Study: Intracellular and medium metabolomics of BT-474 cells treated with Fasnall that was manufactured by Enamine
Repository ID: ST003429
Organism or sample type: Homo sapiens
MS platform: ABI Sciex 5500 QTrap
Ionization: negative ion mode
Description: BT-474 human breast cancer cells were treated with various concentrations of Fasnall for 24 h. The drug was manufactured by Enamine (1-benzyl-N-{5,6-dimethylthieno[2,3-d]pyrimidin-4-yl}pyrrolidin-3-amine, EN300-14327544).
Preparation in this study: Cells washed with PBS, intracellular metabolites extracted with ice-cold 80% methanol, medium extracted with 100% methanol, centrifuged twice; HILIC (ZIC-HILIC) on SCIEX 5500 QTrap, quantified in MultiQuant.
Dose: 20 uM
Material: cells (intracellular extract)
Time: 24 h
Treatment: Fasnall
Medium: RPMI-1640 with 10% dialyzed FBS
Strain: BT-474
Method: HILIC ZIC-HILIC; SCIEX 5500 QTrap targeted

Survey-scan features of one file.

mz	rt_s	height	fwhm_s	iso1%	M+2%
227.202	45	2.7e3	11	-	-
269.249	62	2.1e3	12	-	-
269.249	90	5.1e4	21	-	-
255.230	94	1.3e6	19	-	-
253.217	95	2.1e5	17	-	-
227.202	95	7.2e4	10	-	-
78.960	97	8.1e3	8	-	-
78.960	97	7.2e3	9	-	-
78.960	97	6.7e3	6	-	-
93.035	98	3.7e5	5	-	-
195.045	98	2.4e5	4	-	-
88.052	102	4.4e4	20	-	-
78.960	151	1.6e2	7	-	-
93.035	164	2.2e6	4	-	-
195.045	164	1.3e6	4	-	-
88.052	165	2.1e6	3	-	-
59.014	166	7.2e5	120	-	-
73.030	166	6.1e5	4	-	-
78.960	166	1.4e4	10	-	-
78.960	167	1.7e4	5	-	-
78.960	167	1.4e4	8	-	-
71.014	183	1.3e6	24	-	-
87.009	183	8.4e5	24	-	-
78.960	198	1.5e3	13	-	-
78.960	210	1.4e3	5	-	-
78.960	222	8.5e2	9	-	-
147.045	228	1.9e6	19	-	-
44.998	228	7.8e5	121	-	-
78.960	236	1.0e3	6	-	-
78.960	239	3.1e2	10	-	-
87.009	250	1.8e3	6	-	-
78.960	250	7.0e2	4	-	-
87.009	256	1.1e3	4	-	-
78.960	258	1.4e3	4	-	-
78.960	266	4.6e2	7	-	-
78.960	271	1.5e4	2	-	-
408.011	271	1.5e3	5	-	-
408.011	273	1.8e3	25	-	-
78.960	284	3.4e4	10	-	-
408.011	285	1.6e4	4	-	-
408.011	286	1.3e4	6	-	-
78.960	287	2.1e4	3	-	-
78.960	290	1.2e4	5	-	-
408.011	290	1.2e3	3	-	-
408.011	292	3.2e3	3	-	-
78.960	297	1.8e5	3	-	-
408.011	297	1.2e4	3	-	-
408.011	299	2.0e4	5	-	-
78.960	300	2.7e5	6	-	-
78.960	303	1.9e5	3	-	-
408.011	303	1.9e4	5	-	-
78.960	308	4.9e4	4	-	-
87.009	313	1.4e4	21	-	-
78.960	313	5.2e3	7	-	-
408.011	319	1.6e3	5	-	-
78.960	323	9.6e3	4	-	-
408.011	323	3.0e3	7	-	-
78.960	326	1.7e4	4	-	-
78.960	327	2.4e4	4	-	-
408.011	327	1.0e4	4	-	-
408.011	328	2.0e4	4	-	-
78.960	333	1.4e5	3	-	-
408.011	334	6.6e4	4	-	-
78.960	335	2.1e5	4	-	-
408.011	336	8.4e4	4	-	-
78.960	337	1.9e5	4	-	-
408.011	337	7.2e4	9	-	-
78.960	340	1.4e5	4	-	-
408.011	340	4.4e4	6	-	-
408.011	341	4.0e4	5	-	-
78.960	344	2.8e4	4	-	-
78.960	346	1.7e4	4	-	-
78.960	347	1.8e4	4	-	-
78.960	349	9.0e3	4	-	-
78.960	352	5.5e3	5	-	-
78.960	355	5.8e3	4	-	-
102.056	355	5.6e3	7	-	-
408.011	356	3.0e3	8	-	-
78.960	360	5.1e3	7	-	-
78.960	366	1.2e4	4	-	-
408.011	366	2.1e3	6	-	-
272.900	367	4.3e5	10	-	-
88.040	367	1.7e5	5	-	-
78.960	367	1.5e4	4	-	-
408.011	367	2.8e3	9	-	-
78.960	370	2.1e4	6	-	-
120.012	371	4.0e4	34	-	-
78.960	372	4.5e4	5	-	-
78.960	372	9.1e3	6	-	-
88.040	378	4.2e6	8	-	-
88.040	381	3.6e6	5	-	-
78.960	381	3.5e5	5	-	-
408.011	381	1.3e5	4	-	-
102.056	383	1.0e7	12	-	-
128.035	383	4.3e6	11	-	-
78.960	383	3.6e5	11	-	-
408.011	384	1.3e5	5	-	-
78.960	386	9.0e2	5	-	-
78.960	387	1.6e3	4	-	-
79.957	388	7.1e6	10	-	-
